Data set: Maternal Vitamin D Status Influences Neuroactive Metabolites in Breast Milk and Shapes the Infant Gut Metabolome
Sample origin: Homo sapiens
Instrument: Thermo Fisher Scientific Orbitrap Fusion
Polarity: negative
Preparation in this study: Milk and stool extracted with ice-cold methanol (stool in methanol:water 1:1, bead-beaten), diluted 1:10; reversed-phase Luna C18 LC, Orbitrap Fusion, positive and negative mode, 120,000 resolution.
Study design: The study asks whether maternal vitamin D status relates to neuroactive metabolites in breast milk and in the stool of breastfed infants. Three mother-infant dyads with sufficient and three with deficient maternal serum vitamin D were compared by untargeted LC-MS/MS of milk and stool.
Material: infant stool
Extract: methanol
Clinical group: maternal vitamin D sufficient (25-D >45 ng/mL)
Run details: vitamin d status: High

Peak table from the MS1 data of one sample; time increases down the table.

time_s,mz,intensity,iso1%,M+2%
1841,362.9557,5.9e4,-,-
1842,100.9335,5.9e4,-,-
1842,362.9846,4.5e4,-,-
1844,115.9206,1.0e5,-,-
1845,100.9335,7.2e4,-,-
1847,362.9547,4.4e4,-,-
1848,617.4817,1.1e5,43,-
1848,115.9206,1.1e5,-,-
1848,318.9685,3.7e4,-,-
1848,519.3908,3.3e4,-,-
1848,318.9907,3.2e4,-,-
1848,362.9824,5.1e4,-,-
1849,100.9335,7.0e4,-,-
1849,144.9234,6.8e4,-,-
1849,362.9556,5.6e4,-,-
1851,144.9234,7.7e4,-,-
1852,116.9284,8.6e4,-,-
1855,362.9828,5.1e4,-,-
1855,318.9916,3.5e4,-,-
1855,117.0192,2.8e4,-,-
1856,202.0717,2.6e4,-,-
1857,362.9557,6.0e4,-,-
1858,100.9335,6.6e4,-,-
1860,112.9855,3.2e4,-,-
1860,202.0716,2.1e4,-,-
1860,117.0192,3.8e4,-,-
1861,100.9335,7.6e4,-,-
1863,202.0713,2.0e4,-,-
1863,100.9335,6.0e4,-,-
1863,362.9586,4.9e4,-,-
1863,318.9688,3.8e4,-,-
1864,362.9563,5.6e4,-,-
1866,362.9828,4.7e4,-,-
1867,178.8430,2.0e4,-,-
1868,318.9905,2.7e4,-,-
1869,100.9335,7.5e4,-,-
1869,115.9206,1.2e5,-,-
1869,362.9557,6.2e4,-,-
1869,362.9586,6.1e4,-,-
1869,132.9234,4.2e4,-,-
1870,100.9335,9.2e4,-,-
1874,318.9906,3.2e4,-,-
1874,362.9825,6.6e4,-,-
1874,576.9556,5.3e4,-,-
1874,318.9683,3.7e4,-,-
1874,144.0666,2.0e4,-,-
1875,100.9335,9.9e4,-,-
1875,115.9206,1.0e5,-,-
1879,318.9905,3.9e4,-,-
1879,318.9687,3.3e4,-,-
1884,202.0713,2.5e4,-,-
1885,576.9557,5.5e4,-,-
1885,362.9817,5.2e4,-,-
1885,583.2559,2.4e4,-,-
1885,362.9551,6.9e4,-,-
1885,395.1892,6.6e4,20,-
1885,318.9684,3.6e4,-,-
1886,158.0823,3.4e4,9,-
1887,116.9284,1.2e5,-,-
1887,318.9906,3.9e4,-,-
1888,100.9335,7.8e4,-,-
1889,362.9556,6.3e4,-,-
1890,202.0714,2.0e4,-,-
1892,132.9234,4.7e4,-,-
1893,144.9234,1.3e5,-,-
1893,100.9335,1.1e5,-,-
1893,362.9556,7.2e4,-,-
1893,362.9826,5.5e4,-,-
1893,117.0192,4.6e4,-,-
1893,112.9855,3.3e4,-,-
1894,116.9285,9.7e4,-,-
1895,116.9284,1.0e5,-,-
1898,144.9234,1.2e5,-,-
1898,362.9827,5.6e4,-,-
1898,362.9577,5.6e4,-,-
1899,116.9284,1.2e5,-,-
1900,318.9906,4.0e4,-,-
1901,116.9284,1.3e5,-,-
1901,144.9234,1.3e5,-,-
1901,100.9335,1.2e5,-,-
1901,117.0192,2.8e4,-,-
1902,318.9684,4.4e4,-,-
1905,362.9564,5.4e4,-,-
1906,116.9285,9.9e4,-,-
1907,144.9234,1.3e5,-,-
1907,362.9558,5.4e4,-,-
1907,112.9855,3.0e4,-,-
1908,362.9841,5.2e4,-,-
1908,318.9906,3.8e4,-,-
1909,202.0716,2.1e4,-,-
1911,116.9284,9.4e4,-,-
1913,100.9335,1.2e5,-,-
1913,362.9555,7.5e4,-,-
1913,132.9234,5.2e4,-,-
1913,117.0192,4.4e4,-,-
1913,112.9855,3.0e4,-,-
1913,576.9557,9.1e4,10,-
1913,362.9585,5.5e4,-,-
1913,158.0823,4.7e4,10,-
1913,318.9681,4.2e4,-,-
1913,144.0666,2.3e4,-,-
1913,481.2630,2.1e4,-,-
1913,471.2422,2.0e4,-,-
1914,362.9827,5.7e4,-,-
1914,318.9905,3.2e4,-,-
1914,112.9855,2.5e4,-,-
1915,100.9336,6.5e4,-,-
1916,176.8433,4.1e4,-,-
1917,134.8946,8.2e4,-,-
1917,362.9555,5.7e4,-,-
1917,318.9686,3.4e4,-,-
1918,362.9831,6.2e4,-,-
1918,296.9777,4.3e4,-,-
1918,318.9907,3.9e4,-,-
1919,144.9235,9.8e4,-,-
1920,100.9335,1.2e5,-,-
1920,116.9285,1.2e5,-,-
1921,136.8916,4.1e4,-,-
1922,176.8433,5.2e4,-,-
1924,178.8404,4.1e4,-,-
1925,362.9823,7.2e4,-,-
1925,132.9234,6.2e4,-,-
1925,112.9855,3.6e4,-,-
1925,101.9337,2.5e4,-,-
1925,176.8433,6.2e4,-,-
1925,519.3908,5.8e4,-,-
1925,375.2932,4.6e4,-,-
1925,318.9688,3.4e4,-,-
1925,385.1937,3.0e4,-,-
1928,362.9556,6.3e4,-,-
1928,101.9336,2.0e4,9,-
1928,136.8916,4.8e4,-,-
1928,617.4817,1.3e5,55,-
1928,116.9285,1.3e5,-,-
1928,283.2642,7.3e4,-,-
1928,381.1947,6.6e4,-,-
1928,429.2132,4.9e4,-,-
1928,327.2902,2.6e4,18,-
1928,520.3936,2.1e4,-,-
1931,100.9335,1.1e5,-,-
1931,318.9910,2.8e4,-,-
1931,318.9692,2.6e4,-,-
1934,116.9284,1.4e5,-,-
1934,362.9562,6.9e4,-,-
1934,178.8430,6.5e4,-,-
1934,176.8433,6.5e4,-,-
1934,117.0192,5.4e4,-,-
1934,158.0823,4.9e4,8,-
1934,180.8401,4.4e4,-,-
1934,112.9855,3.7e4,-,-
1934,318.9684,3.3e4,-,-
1934,144.0666,2.7e4,-,-
1935,132.9234,5.1e4,-,-
1935,362.9829,5.0e4,-,-
1936,100.9335,1.3e5,-,-
1938,318.9685,3.7e4,-,-
1938,471.2421,2.0e4,-,-
1941,100.9335,9.3e4,-,-
1942,202.0710,2.0e4,-,-
1942,318.9903,3.9e4,-,-
1942,116.9285,9.4e4,-,-
1943,100.9335,1.0e5,-,-
1943,362.9568,6.8e4,-,-
1943,318.9690,3.2e4,-,-
1944,202.0714,2.1e4,-,-
1946,100.9335,1.3e5,-,-
1946,117.0192,3.8e4,-,-
1947,362.9552,6.5e4,-,-
1947,318.9684,4.1e4,-,-
1947,117.9286,2.0e4,-,-
1947,362.9559,6.6e4,-,-
1947,132.9234,5.5e4,-,-
1947,116.9208,2.1e4,-,-
1948,362.9823,6.2e4,-,-
1951,117.0192,6.2e4,-,-
1951,112.9855,4.0e4,-,-
1952,134.8946,9.0e4,-,-
1952,362.9831,6.6e4,-,-
1952,318.9905,3.7e4,-,-
1952,409.2049,3.0e4,-,-
1952,471.2421,2.1e4,-,-
1952,576.9556,8.2e4,13,-
1952,418.9732,2.1e4,-,-
1952,116.9284,1.3e5,-,-
1953,100.9335,1.1e5,-,-
1956,116.9284,1.3e5,-,-
1956,318.9692,2.8e4,-,-
1957,202.0715,2.3e4,-,-
1958,100.9335,1.2e5,-,-
1958,117.0192,5.3e4,-,-
1958,362.9586,3.4e4,-,-
1960,318.9906,2.4e4,-,-
1962,100.9335,8.1e4,-,-
1962,318.9685,2.9e4,-,-
1965,134.8946,5.3e4,-,-
1965,362.9824,3.8e4,-,-
1965,116.9284,1.3e5,-,-
1965,117.0192,4.3e4,-,-
1966,132.9234,5.3e4,-,-
1966,362.9586,4.5e4,-,-
1966,112.9855,3.2e4,-,-
1966,100.9335,1.1e5,-,-
1966,362.9558,5.8e4,-,-
1968,576.9556,7.0e4,-,-
1968,362.9826,4.4e4,-,-
1968,318.9908,3.0e4,-,-
1970,112.9855,3.0e4,-,-
1970,116.9284,1.3e5,-,-
1971,100.9335,1.0e5,-,-
1971,362.9555,5.2e4,-,-
1971,144.9234,1.3e5,-,-
1971,362.9845,7.1e4,-,-
1971,158.0823,5.6e4,-,-
1971,176.8433,3.9e4,-,-
1971,180.8401,2.4e4,-,-
1971,471.2421,2.3e4,-,-
1971,101.9337,2.1e4,-,-
1972,481.2628,2.1e4,-,-
1972,116.9285,1.1e5,-,-
1975,116.9284,1.4e5,-,-
1975,318.9681,3.0e4,-,-
1976,318.9905,2.7e4,-,-
1977,144.9235,1.0e5,-,-
1978,115.9206,1.3e5,-,-
1978,100.9335,1.2e5,-,-
1978,117.0192,7.2e4,-,-
1978,576.9557,6.7e4,-,-
1978,158.0823,5.2e4,-,-
1978,134.8946,5.2e4,-,-
1978,112.9855,4.5e4,-,-
1978,176.8433,3.5e4,-,-
1978,144.0666,2.6e4,-,-
1978,177.0404,2.0e4,-,-
1979,202.0706,2.1e4,-,-
1980,202.0715,2.4e4,-,-
1981,362.9559,4.7e4,-,-
1981,318.9687,2.5e4,-,-
1982,116.9284,1.2e5,-,-
1984,115.9207,9.8e4,-,-
1984,116.9284,1.2e5,-,-
1984,318.9688,2.0e4,-,-
1985,362.9849,2.9e4,-,-
1986,362.9554,4.0e4,-,-
1987,115.9207,1.0e5,-,-
1989,144.9234,1.2e5,-,-
1989,100.9335,1.1e5,-,-
1989,202.0716,2.1e4,-,-
1991,117.0192,5.8e4,-,-
1991,134.8946,4.2e4,-,-
1992,116.9284,1.1e5,-,-
1993,318.9685,2.5e4,-,-
1994,116.9284,1.1e5,-,-
1995,144.9234,1.2e5,-,-
1995,116.9285,1.1e5,-,-
1995,576.9557,7.7e4,12,-
1995,617.4817,7.0e4,-,-
1995,117.0193,5.0e4,-,-
1995,362.9560,4.3e4,-,-
1995,134.8946,4.1e4,-,-
1995,362.9825,3.8e4,-,-
1995,144.0666,2.9e4,-,-
1995,362.9800,2.8e4,-,-
1995,318.9911,2.2e4,-,-
1996,100.9335,9.8e4,-,-
1997,202.0844,2.1e4,-,-
1999,116.9284,9.0e4,-,-
1999,362.9555,3.0e4,-,-
2000,178.8430,2.3e4,-,-
2001,116.9285,8.7e4,-,-
2001,576.9556,5.2e4,11,-
2002,202.0712,2.0e4,-,-
2003,100.9335,8.8e4,-,-
2004,144.9234,1.1e5,-,-
2004,116.9285,8.2e4,-,-
2004,117.0192,5.8e4,-,-
2004,362.9828,2.7e4,-,-
2004,112.9855,2.5e4,-,-
2005,158.0823,3.8e4,7,-
2005,617.4817,6.9e4,40,-
2005,576.9556,5.7e4,-,-
2005,362.9559,3.3e4,-,-
2005,473.2826,2.0e4,-,-
2010,115.9206,6.6e4,-,-
2010,117.0192,3.5e4,-,-
2011,116.9285,6.6e4,-,-
2011,100.9335,6.5e4,-,-
2012,116.9284,7.7e4,-,-
2013,100.9335,7.3e4,-,-
2013,117.0192,6.5e4,-,-
2013,112.9855,3.5e4,-,-
2013,144.0666,3.1e4,-,-
2015,202.0714,2.7e4,-,-
2015,202.0845,2.1e4,-,-
2017,100.9335,6.0e4,-,-
2018,202.0715,2.2e4,-,-
2019,115.9206,6.1e4,-,-
2019,116.9284,6.1e4,-,-
2019,617.4817,5.1e4,45,-
2020,117.0192,4.9e4,-,-
2022,117.0192,2.7e4,-,-
2024,115.9206,4.7e4,-,-
2025,462.9631,6.7e4,-,-
2025,617.4816,6.3e4,35,-
2025,116.9284,5.3e4,-,-
2025,576.9556,4.3e4,-,-
2025,158.0823,3.6e4,-,-
2025,519.3908,2.2e4,-,-
2026,100.9335,4.6e4,-,-
2026,117.0192,3.1e4,-,-
2026,202.0715,2.1e4,-,-
2027,115.9206,5.1e4,-,-
2030,202.0847,2.4e4,-,-
2030,117.0192,2.6e4,-,-
2031,212.9792,1.0e5,-,-
2032,202.0715,2.3e4,-,-
2034,116.9284,3.8e4,-,-
2035,115.9206,4.1e4,-,-
2036,100.9335,2.1e4,-,-
2037,115.9206,4.2e4,-,-
2037,202.0715,2.1e4,-,-
2038,116.9284,4.1e4,-,-
2038,100.9335,2.2e4,-,-
2039,212.9792,1.3e5,-,-
2039,117.0193,3.6e4,-,-
2039,576.9557,3.4e4,-,-
2039,158.0823,2.5e4,-,-
2041,158.0823,3.2e4,-,-
2041,117.0192,2.1e4,-,-
2042,144.9234,5.4e4,-,-
2043,202.0708,2.7e4,-,-
2044,100.9335,5.3e4,-,-
2045,117.0192,6.5e4,-,-
2045,158.0823,5.5e4,11,-
2045,144.0666,3.4e4,-,-
2045,362.9557,3.0e4,-,-
2045,473.2825,2.0e4,23,-
2045,116.9284,8.7e4,-,-
2045,462.9631,8.2e4,-,-
2045,617.4816,6.8e4,48,10
2045,576.9556,4.2e4,13,-
2045,519.3907,2.6e4,-,-
2045,471.2420,2.0e4,-,-
2045,115.9206,7.7e4,-,-
2045,132.9234,2.3e4,-,-
2045,176.8433,2.0e4,-,-
2046,202.0712,2.2e4,-,-
2047,117.0192,6.5e4,-,-
2047,100.9335,6.2e4,-,-
2047,158.0823,3.8e4,-,-
2047,177.0404,2.8e4,-,-
2047,112.9855,2.7e4,-,-
2047,144.0666,2.4e4,-,-
2050,202.0716,2.5e4,-,-
2052,617.4817,6.7e4,46,-
2052,116.9284,6.0e4,-,-
2052,158.0823,3.9e4,7,-
2052,576.9556,3.3e4,-,-
2052,519.3908,2.2e4,-,-
2055,212.9792,9.8e4,4,-
2055,100.9335,3.3e4,-,-
2057,158.0823,2.5e4,-,-
2060,100.9335,4.6e4,-,-
2060,132.9234,2.1e4,-,-
2060,116.9284,6.8e4,-,-
2060,115.9206,5.6e4,-,-
2060,117.0192,3.2e4,-,-
2060,618.4840,2.3e4,-,-
2063,144.9234,7.6e4,-,-
2063,100.9335,7.3e4,-,-
2063,117.0192,6.5e4,-,-
2063,115.9206,5.7e4,-,-
2063,158.0823,3.6e4,-,-
2063,112.9855,2.8e4,-,-
2063,144.0666,2.5e4,-,-
2063,177.0405,2.5e4,-,-
2063,132.9234,2.5e4,-,-
2063,362.9557,2.4e4,-,-
2065,116.9285,4.3e4,-,-
2068,116.9284,5.1e4,-,-
2068,202.0849,2.2e4,-,-
2068,212.9792,1.1e5,-,-
2068,117.0192,2.7e4,-,-
2068,158.0823,2.4e4,-,-
2068,202.0719,2.3e4,-,-
2069,100.9335,4.9e4,-,-
2070,617.4817,8.3e4,42,7
2070,116.9285,7.8e4,-,-
2070,462.9632,6.5e4,-,-
2070,519.3907,3.0e4,-,-
2070,576.9557,2.9e4,10,-
2071,202.0842,2.0e4,-,-
2072,117.0192,2.5e4,-,-
2073,100.9335,4.0e4,-,-
2074,202.0718,2.2e4,-,-
2075,202.0714,2.5e4,-,-
2076,202.0693,2.2e4,-,-
2077,617.4816,8.7e4,43,7
2077,115.9206,5.8e4,-,-
2077,158.0823,3.5e4,-,-
2077,519.3908,2.9e4,-,-
